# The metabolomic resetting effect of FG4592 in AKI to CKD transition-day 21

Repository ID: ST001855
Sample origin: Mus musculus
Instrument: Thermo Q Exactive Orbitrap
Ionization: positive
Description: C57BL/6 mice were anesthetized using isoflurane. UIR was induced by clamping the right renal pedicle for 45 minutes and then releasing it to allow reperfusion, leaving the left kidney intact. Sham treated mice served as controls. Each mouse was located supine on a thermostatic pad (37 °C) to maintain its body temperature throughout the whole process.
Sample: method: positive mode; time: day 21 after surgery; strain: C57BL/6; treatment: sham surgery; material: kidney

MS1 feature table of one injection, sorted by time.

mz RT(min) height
301.1 2.69 6.5e5
241.2 2.69 4.8e5
169.1 2.69 3.8e5
133.1 2.69 3.4e5
217.2 2.69 3.4e5
99.0 2.69 3.3e5
115.1 2.69 3.1e5
196.1 2.69 3.0e5
174.1 2.69 2.6e5
185.1 2.69 2.4e5
150.0 2.71 2.3e6
116.1 2.71 1.6e6
138.0 2.71 1.3e6
144.1 2.71 1.3e6
130.1 2.71 9.6e5
268.1 2.71 8.0e5
114.1 2.71 7.4e5
237.2 2.71 5.4e5
190.1 2.71 4.5e5
211.1 2.71 3.0e5
167.1 2.71 2.6e5
138.0 2.74 5.2e6
101.1 2.74 1.4e6
240.1 2.74 8.9e5
129.1 2.74 8.8e5
150.1 2.74 6.8e5
159.0 2.74 4.4e5
202.1 2.74 3.8e5
182.1 2.74 3.5e5
392.3 2.74 2.6e5
214.1 2.76 2.1e6
273.1 2.76 1.1e6
158.1 2.76 5.7e5
206.1 2.76 4.1e5
270.1 2.76 4.0e5
199.1 2.76 3.5e5
170.1 2.76 3.0e5
135.1 2.76 2.8e5
182.1 2.79 3.6e5
155.1 2.79 2.8e5
160.1 2.81 8.9e5
156.1 2.81 7.7e5
150.1 2.81 4.5e5
288.2 2.81 4.2e5
138.0 2.83 3.5e6
285.1 2.83 1.8e6
111.1 2.83 1.2e6
229.1 2.83 8.6e5
160.0 2.83 8.1e5
90.1 2.83 7.2e5
142.1 2.83 6.2e5
153.1 2.83 5.7e5
151.1 2.83 5.4e5
160.1 2.83 5.1e5
190.1 2.83 3.7e5
84.1 2.83 3.7e5
121.1 2.83 3.3e5
306.1 2.83 2.8e5
187.1 2.83 2.7e5
117.1 2.83 2.5e5
100.1 2.83 2.4e5
280.2 2.86 4.5e6
204.1 2.86 2.4e6
171.1 2.86 2.1e6
101.1 2.86 2.0e6
128.1 2.86 1.4e6
131.1 2.86 1.1e6
202.1 2.86 1.0e6
129.1 2.86 9.6e5
156.1 2.86 6.4e5
111.1 2.86 3.5e5
147.1 2.86 3.4e5
125.1 2.86 3.4e5
113.0 2.86 2.6e5
123.1 2.89 5.3e6
144.1 2.89 3.1e6
300.1 2.89 1.3e6
290.1 2.89 7.3e5
552.2 2.89 7.1e5
153.1 2.89 6.6e5
140.1 2.89 4.6e5
137.1 2.89 4.1e5
196.1 2.89 4.1e5
182.1 2.89 3.3e5
115.1 2.89 2.8e5
285.1 2.89 2.6e5
113.0 2.91 1.6e6
202.1 2.91 7.2e5
273.1 2.91 4.5e5
136.1 2.91 3.3e5
188.1 2.91 2.4e5
198.1 2.93 4.4e6
158.1 2.93 4.2e5
153.1 2.93 3.9e5
202.2 2.93 3.5e5
169.1 2.93 3.3e5
137.1 2.93 3.3e5
120.1 2.93 3.2e5
331.3 2.93 2.7e5
211.1 2.93 2.4e5
123.1 2.96 4.7e6
156.0 2.96 1.9e6
259.1 2.96 3.4e5
142.0 2.96 3.0e5
232.1 2.96 2.6e5
138.0 2.98 4.3e6
230.1 2.98 1.1e6
155.0 2.98 6.5e5
325.2 2.98 5.8e5
233.1 2.98 4.1e5
221.2 2.98 3.1e5
169.0 2.98 3.1e5
307.0 2.98 2.9e5
179.1 2.98 2.7e5
537.2 3.01 4.4e6
278.6 3.01 1.2e6
241.2 3.01 8.1e5
291.1 3.01 7.7e5
151.1 3.01 5.5e5
172.1 3.01 5.2e5
160.1 3.01 4.8e5
279.1 3.01 3.8e5
128.1 3.01 3.8e5
169.1 3.01 3.6e5
182.0 3.01 2.4e5
211.1 3.01 2.3e5
152.1 3.03 4.5e6
205.1 3.03 2.7e6
102.1 3.03 1.9e6
129.1 3.03 7.3e5
196.1 3.03 4.0e5
150.0 3.05 1.8e6
99.1 3.05 5.1e5
129.1 3.05 4.8e5
115.1 3.05 2.9e5
180.1 3.05 2.6e5
99.0 3.05 2.5e5
144.1 3.08 2.7e6
104.1 3.08 1.7e6
202.2 3.08 1.3e6
232.2 3.08 9.3e5
166.1 3.08 6.4e5
229.2 3.08 5.1e5
139.0 3.08 4.7e5
140.1 3.08 4.3e5
264.1 3.08 4.1e5
111.1 3.08 3.8e5
184.1 3.08 3.6e5
217.2 3.08 3.5e5
249.1 3.08 3.2e5
154.0 3.08 3.0e5
137.1 3.08 2.9e5
216.1 3.08 2.4e5
159.0 3.10 1.5e6
199.2 3.10 1.4e6
104.1 3.10 1.2e6
129.1 3.10 1.0e6
114.1 3.10 7.3e5
114.1 3.10 7.2e5
138.1 3.10 6.1e5
137.1 3.10 4.9e5
110.1 3.10 4.0e5
153.1 3.10 3.7e5
187.1 3.10 3.5e5
169.1 3.10 3.4e5
135.1 3.10 3.1e5
155.1 3.10 2.7e5
117.1 3.10 2.4e5
128.1 3.12 1.6e6
237.2 3.12 5.3e5
221.2 3.12 3.6e5
133.1 3.12 3.6e5
84.1 3.12 2.3e5
156.0 3.15 1.7e6
196.1 3.15 1.1e6
130.1 3.15 9.7e5
282.1 3.15 4.3e5
400.2 3.15 3.3e5
231.2 3.15 2.8e5
169.1 3.15 2.6e5
186.1 3.17 4.1e5
206.1 3.17 3.8e5
140.0 3.17 3.0e5
230.1 3.20 2.3e6
410.3 3.20 1.6e6
144.1 3.20 1.3e6
87.1 3.20 1.2e6
294.2 3.20 8.3e5
119.1 3.20 6.3e5
152.1 3.20 5.8e5
133.1 3.20 4.4e5
152.1 3.20 3.0e5
338.1 3.20 2.9e5
101.1 3.20 2.6e5
250.1 3.20 2.3e5
102.1 3.22 1.3e6
154.0 3.22 1.1e6
160.0 3.22 8.6e5
224.1 3.22 7.2e5
114.1 3.22 6.2e5
154.0 3.22 2.6e5
231.1 3.22 2.5e5
264.1 3.25 1.6e6
242.1 3.25 3.4e5
142.1 3.25 3.2e5
205.1 3.27 2.9e6
144.1 3.27 1.9e6
199.2 3.27 1.2e6
206.0 3.27 9.6e5
99.1 3.27 4.6e5
246.1 3.27 4.5e5
221.1 3.27 3.8e5
231.1 3.27 3.1e5
249.1 3.27 2.8e5
218.1 3.30 1.1e6
129.1 3.30 8.6e5
182.1 3.30 7.9e5
140.1 3.30 4.7e5
244.1 3.30 4.0e5
152.1 3.30 3.8e5
220.1 3.30 3.8e5
185.1 3.30 2.9e5
128.1 3.32 1.5e6
137.1 3.32 4.3e5
229.2 3.32 3.9e5
258.1 3.35 1.4e6
187.1 3.35 3.0e5
120.1 3.35 3.0e5
133.1 3.37 2.2e6
276.1 3.37 1.5e6
224.1 3.37 1.0e6
237.2 3.37 4.4e5
244.1 3.37 3.9e5
204.1 3.37 2.9e5
147.1 3.37 2.6e5
123.1 3.40 2.5e6
144.1 3.40 1.1e6
218.1 3.40 5.2e5
115.1 3.40 2.5e5
113.0 3.42 3.4e6
144.1 3.42 2.4e6
104.1 3.42 9.1e5
243.1 3.42 3.6e5
206.1 3.42 3.5e5
125.1 3.42 3.2e5
324.2 3.44 3.7e6
128.1 3.44 1.3e6
241.2 3.44 6.4e5
237.2 3.44 4.2e5
123.1 3.47 2.6e6
127.0 3.47 2.3e6
245.1 3.47 1.5e6
160.0 3.47 7.8e5
199.2 3.47 4.1e5
187.1 3.47 3.2e5
222.1 3.47 3.2e5
267.1 3.47 2.3e5
137.0 3.49 3.8e6
171.1 3.49 2.1e6
150.0 3.49 1.9e6
230.1 3.49 4.1e5
111.1 3.49 4.0e5
216.1 3.49 3.9e5
213.1 3.49 2.4e5
111.1 3.52 1.1e6
130.1 3.52 8.4e5
183.1 3.52 6.4e5
166.1 3.52 5.9e5
120.1 3.52 2.6e5
280.2 3.54 4.3e6
230.1 3.54 3.6e6
153.0 3.54 5.6e5
160.1 3.54 5.4e5
192.1 3.54 5.3e5
158.1 3.54 4.8e5
140.1 3.54 4.2e5
147.1 3.54 2.8e5
327.0 3.54 2.5e5
86.1 3.57 5.2e6
137.0 3.57 4.4e6
307.6 3.57 2.8e6
123.1 3.57 2.4e6
144.1 3.57 2.2e6
102.1 3.57 1.8e6
128.1 3.57 1.5e6
613.2 3.57 1.2e6
183.0 3.57 1.1e6
119.1 3.57 6.6e5
132.0 3.57 6.1e5
197.1 3.57 4.4e5
139.1 3.57 3.1e5
100.1 3.57 2.8e5
155.1 3.57 2.6e5
154.1 3.57 2.4e5
160.0 3.59 8.1e5
140.0 3.59 3.7e5
153.1 3.59 3.3e5
213.1 3.59 3.2e5
133.1 3.62 3.0e6
147.0 3.62 1.4e6
119.0 3.62 1.0e6
154.1 3.62 3.7e5
145.1 3.64 2.4e6
127.0 3.64 2.4e6
150.0 3.64 2.0e6
128.1 3.64 1.3e6
137.1 3.64 7.4e5
158.1 3.64 4.7e5
148.1 3.64 4.0e5
280.2 3.67 4.2e6
123.0 3.67 2.5e6
119.1 3.67 1.1e6
130.1 3.67 8.4e5
166.1 3.67 7.9e5
228.1 3.67 5.4e5
237.2 3.67 4.7e5
147.1 3.67 3.7e5
99.0 3.67 3.4e5
120.1 3.67 3.4e5
98.1 3.67 3.0e5
185.1 3.67 2.7e5
460.2 3.67 2.5e5
128.1 3.69 1.3e6
121.1 3.69 5.6e5
160.1 3.69 4.9e5
221.1 3.69 4.6e5
248.1 3.69 4.3e5
133.1 3.69 2.6e5
222.1 3.69 2.6e5
137.0 3.72 3.8e6
145.0 3.72 2.6e6
205.1 3.72 2.6e6
101.1 3.72 1.8e6
232.1 3.72 3.7e5
478.1 3.72 3.2e5
102.1 3.74 1.8e6
128.1 3.74 1.4e6
183.0 3.74 1.1e6
144.1 3.74 1.1e6
156.0 3.74 9.3e5
129.1 3.74 6.8e5
169.1 3.74 3.6e5
148.1 3.74 3.6e5
140.0 3.74 3.1e5
193.1 3.74 2.3e5
153.0 3.77 4.8e5
99.1 3.77 4.0e5
142.1 3.77 3.0e5
221.2 3.77 2.8e5
125.1 3.77 2.8e5
182.0 3.77 2.7e5
102.1 3.79 1.4e6
183.0 3.79 1.1e6
119.1 3.79 6.2e5
216.1 3.79 3.5e5
98.1 3.79 3.0e5
135.1 3.79 2.8e5
204.1 3.82 1.1e6
160.0 3.82 8.5e5
114.1 3.82 6.2e5
158.1 3.82 4.7e5
205.1 3.82 4.6e5
176.1 3.82 3.3e5
99.0 3.82 2.7e5
170.1 3.82 2.6e5
133.1 3.84 2.5e6
171.1 3.84 2.0e6
199.2 3.84 1.2e6
144.1 3.84 1.1e6
129.1 3.84 7.5e5
153.0 3.84 5.4e5
153.1 3.84 4.2e5
230.1 3.84 3.4e5
218.1 3.84 3.3e5
121.1 3.84 3.0e5
154.1 3.84 2.4e5
127.0 3.87 2.3e6
144.1 3.87 1.8e6
143.0 3.87 1.1e6
156.0 3.87 9.0e5
224.1 3.87 7.1e5
114.1 3.87 6.2e5
166.1 3.87 5.5e5
205.1 3.89 2.8e6
151.1 3.89 5.5e5
237.2 3.89 4.8e5
190.0 3.89 4.0e5
169.1 3.89 3.8e5
137.1 3.89 3.7e5
139.1 3.89 3.7e5
140.0 3.89 3.6e5
218.1 3.89 3.5e5
88.1 3.89 3.4e5
174.1 3.89 2.7e5
144.1 3.91 9.9e5
160.1 3.91 4.9e5
322.1 3.91 4.5e5
260.1 3.91 2.4e5
107.1 3.94 4.4e5
221.1 3.94 3.7e5
